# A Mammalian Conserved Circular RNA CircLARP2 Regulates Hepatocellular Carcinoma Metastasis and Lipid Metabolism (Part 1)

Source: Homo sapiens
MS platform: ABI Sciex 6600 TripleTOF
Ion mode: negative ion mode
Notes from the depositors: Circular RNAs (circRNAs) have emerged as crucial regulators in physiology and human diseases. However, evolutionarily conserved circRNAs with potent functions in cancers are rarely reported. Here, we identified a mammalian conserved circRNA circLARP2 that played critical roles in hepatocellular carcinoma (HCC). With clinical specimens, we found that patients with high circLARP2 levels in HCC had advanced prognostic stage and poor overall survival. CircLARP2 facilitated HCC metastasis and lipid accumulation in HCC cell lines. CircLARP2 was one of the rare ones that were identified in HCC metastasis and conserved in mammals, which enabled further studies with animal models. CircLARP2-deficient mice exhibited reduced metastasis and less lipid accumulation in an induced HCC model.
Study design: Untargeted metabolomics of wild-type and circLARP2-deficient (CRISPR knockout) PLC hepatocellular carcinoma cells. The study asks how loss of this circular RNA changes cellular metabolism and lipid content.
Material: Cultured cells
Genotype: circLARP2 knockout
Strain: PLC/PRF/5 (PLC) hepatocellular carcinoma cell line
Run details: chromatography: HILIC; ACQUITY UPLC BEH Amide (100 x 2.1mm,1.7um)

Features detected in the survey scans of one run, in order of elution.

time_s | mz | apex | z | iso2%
133 | 355.073 | 2.8e3 | - | -
133 | 443.089 | 1.3e3 | 1 | -
134 | 391.050 | 4.0e3 | - | -
134 | 689.176 | 3.9e3 | 1 | 15
134 | 74.006 | 3.2e3 | - | -
134 | 447.120 | 2.2e3 | 1 | -
134 | 171.059 | 2.1e3 | - | -
134 | 409.270 | 2.1e3 | 1 | -
134 | 341.084 | 1.1e3 | - | -
134 | 265.146 | 1.0e3 | - | -
134 | 113.024 | 1.0e3 | - | -
136 | 761.584 | 1.1e3 | - | -
137 | 225.113 | 1.3e3 | - | -
138 | 876.611 | 1.1e3 | 1 | 68
138 | 143.071 | 1.0e3 | - | -
138 | 848.580 | 2.5e3 | 1 | -
138 | 506.325 | 2.3e3 | - | -
139 | 76.969 | 3.5e3 | - | -
139 | 850.594 | 2.4e3 | 1 | -
139 | 580.363 | 2.1e3 | 1 | 24
139 | 890.589 | 1.7e3 | 1 | -
139 | 219.173 | 1.5e3 | - | -
139 | 220.085 | 1.5e3 | - | -
139 | 852.608 | 1.3e3 | 1 | 43
139 | 892.603 | 1.0e3 | - | -
140 | 824.586 | 1.6e3 | 1 | -
141 | 772.530 | 7.8e3 | 1 | -
141 | 864.578 | 4.5e3 | 1 | -
141 | 773.533 | 3.8e3 | - | -
141 | 866.590 | 2.6e3 | 1 | -
141 | 826.598 | 1.4e3 | - | -
141 | 857.518 | 1.0e3 | 1 | -
142 | 774.546 | 6.6e3 | 1 | -
142 | 840.577 | 3.5e3 | 1 | -
142 | 281.089 | 2.0e3 | - | -
142 | 292.070 | 2.0e3 | - | -
142 | 752.560 | 1.8e3 | 1 | -
142 | 754.571 | 1.8e3 | - | -
142 | 760.530 | 1.7e3 | - | -
142 | 800.582 | 1.3e3 | 1 | -
